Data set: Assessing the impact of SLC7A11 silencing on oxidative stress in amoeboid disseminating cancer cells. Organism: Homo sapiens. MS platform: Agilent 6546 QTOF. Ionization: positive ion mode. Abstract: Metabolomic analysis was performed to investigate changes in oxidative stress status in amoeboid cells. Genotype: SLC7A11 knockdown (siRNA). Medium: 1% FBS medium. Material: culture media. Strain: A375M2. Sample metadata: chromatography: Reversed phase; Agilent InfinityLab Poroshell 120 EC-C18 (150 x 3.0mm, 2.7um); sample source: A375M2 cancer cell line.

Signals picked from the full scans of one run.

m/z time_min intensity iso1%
927.266 10.75 1.3e4 -
100.038 10.75 1.1e4 -
889.309 10.75 1.1e4 60
671.130 10.75 8.6e3 -
753.076 10.75 8.6e3 59
574.984 10.75 8.0e3 -
847.088 10.75 7.6e3 -
181.063 10.75 7.5e3 -
141.137 10.75 7.4e3 -
137.070 10.75 6.9e3 -
152.060 10.75 6.5e3 -
211.530 10.75 6.2e3 -
775.057 10.75 6.2e3 -
261.019 10.77 3.2e4 20
274.094 10.77 2.3e4 22
257.093 10.77 1.5e4 -
356.116 10.77 1.3e4 -
374.167 10.77 1.1e4 -
197.058 10.77 1.0e4 -
383.167 10.77 9.1e3 -
136.074 10.77 9.0e3 -
502.104 10.77 7.9e3 62
553.001 10.77 7.8e3 -
334.136 10.77 7.1e3 -
842.439 10.77 6.9e3 -
226.075 10.77 6.1e3 -
377.041 10.78 3.5e4 23
325.077 10.78 1.8e4 39
255.078 10.78 7.2e3 -
842.233 10.78 6.8e3 -
144.064 10.78 6.4e3 -
842.636 10.78 6.4e3 -
531.214 10.80 3.5e4 25
348.234 10.80 1.6e4 30
1083.804 10.80 1.4e4 124
245.093 10.80 7.6e3 -
197.007 10.82 4.7e4 24
393.007 10.82 3.0e4 26
399.023 10.82 2.4e4 26
396.149 10.82 1.9e4 23
867.446 10.82 1.9e4 -
1084.053 10.82 1.9e4 -
180.061 10.82 1.6e4 -
867.645 10.82 1.5e4 -
568.969 10.82 1.5e4 -
1084.558 10.82 1.1e4 -
374.033 10.82 1.1e4 -
410.067 10.82 1.0e4 -
1089.547 10.82 9.5e3 -
434.032 10.82 9.3e3 -
119.918 10.82 8.6e3 -
158.025 10.82 8.6e3 -
590.950 10.82 8.2e3 -
1089.297 10.82 7.5e3 97
189.018 10.82 7.3e3 -
149.986 10.82 7.2e3 -
1083.548 10.82 7.1e3 -
417.034 10.82 7.0e3 -
323.143 10.82 6.9e3 -
868.047 10.82 6.6e3 -
260.183 10.83 3.6e4 -
118.919 10.83 3.4e4 -
158.959 10.83 2.9e4 -
236.898 10.83 1.6e4 -
867.244 10.83 1.4e4 -
180.928 10.83 6.8e3 -
537.146 10.85 3.3e4 29
497.154 10.85 1.2e4 -
385.216 10.85 9.5e3 -
803.455 10.87 9.3e3 51
456.175 10.90 1.0e4 -
169.132 10.92 2.0e4 -
701.487 10.92 1.1e4 -
551.233 10.93 3.8e4 29
807.372 10.93 2.4e4 36
835.369 10.93 2.4e4 54
229.152 10.93 2.0e4 -
125.069 10.93 1.9e4 -
579.232 10.93 1.7e4 -
829.353 10.93 1.6e4 -
851.335 10.93 1.6e4 -
573.214 10.93 1.5e4 -
557.244 10.93 1.3e4 -
535.256 10.93 9.9e3 -
1107.472 10.93 8.6e3 -
857.354 10.93 8.4e3 -
1129.456 10.93 8.4e3 53
112.111 10.95 2.6e4 -
183.147 10.95 2.4e4 -
183.111 10.95 1.0e4 -
138.090 10.95 9.1e3 -
394.100 10.98 3.7e4 -
326.113 10.98 2.6e4 -
230.045 10.98 1.0e4 -
1676.194 10.98 6.4e3 -
1696.468 10.98 6.2e3 -
348.112 11.00 1.7e4 -
345.138 11.00 1.3e4 -
1679.935 11.00 6.0e3 -
537.144 11.02 1.7e4 -
